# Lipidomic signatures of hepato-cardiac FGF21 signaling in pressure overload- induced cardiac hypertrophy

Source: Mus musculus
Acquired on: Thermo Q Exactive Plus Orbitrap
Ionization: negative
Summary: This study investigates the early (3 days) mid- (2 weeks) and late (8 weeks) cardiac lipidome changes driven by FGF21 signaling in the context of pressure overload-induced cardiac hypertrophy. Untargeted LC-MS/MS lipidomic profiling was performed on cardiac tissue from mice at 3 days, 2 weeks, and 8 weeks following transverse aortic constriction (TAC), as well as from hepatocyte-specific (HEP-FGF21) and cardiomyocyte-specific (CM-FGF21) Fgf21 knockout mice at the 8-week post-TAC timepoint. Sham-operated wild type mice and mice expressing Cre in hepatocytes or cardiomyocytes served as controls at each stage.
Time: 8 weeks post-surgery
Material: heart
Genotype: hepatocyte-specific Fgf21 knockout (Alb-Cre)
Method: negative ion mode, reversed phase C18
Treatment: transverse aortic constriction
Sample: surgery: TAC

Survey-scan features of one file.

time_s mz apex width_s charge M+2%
471 429.0368 7.6e4 28 - -
471 585.0567 6.9e4 9 - -
471 224.9959 6.6e4 52 - -
471 453.0182 6.6e4 18 - -
471 567.0272 6.3e4 3 - -
471 629.0617 6.2e4 18 - -
471 495.0455 6.1e4 5 - -
471 531.0466 5.9e4 6 - -
472 519.0268 8.1e4 30 - -
472 615.0460 6.8e4 25 - -
472 301.0114 6.0e4 16 - -
472 766.5397 3.0e5 11 1 -
472 848.4544 1.8e5 8 1 -
472 898.4609 9.4e4 9 - -
472 152.9956 7.8e4 47 - -
472 525.0188 6.4e4 25 - -
472 575.0527 6.3e4 30 - -
472 515.0149 6.0e4 45 - -
472 397.0109 5.8e4 7 - -
473 728.5241 9.7e4 8 - -
473 405.0172 9.2e4 58 - -
473 162.9976 8.1e4 55 - -
473 389.0057 7.3e4 11 - -
473 308.9979 7.3e4 35 - -
473 864.4504 6.6e4 7 - -
473 248.9954 6.6e4 9 - -
473 239.0139 6.3e4 14 - -
474 186.9977 1.2e5 109 - -
474 298.1564 7.9e4 9 - -
474 212.9972 7.8e4 22 - -
474 206.9719 7.1e4 21 - -
475 896.4596 8.7e4 8 - -
475 399.0097 6.6e4 16 - -
475 385.0114 6.5e4 10 - -
475 493.0495 5.9e4 8 - -
475 230.9873 6.6e4 12 - -
476 897.4580 1.6e5 10 - -
476 832.7520 1.2e5 8 - -
476 241.0101 1.0e5 31 - -
476 300.9918 8.9e4 49 - -
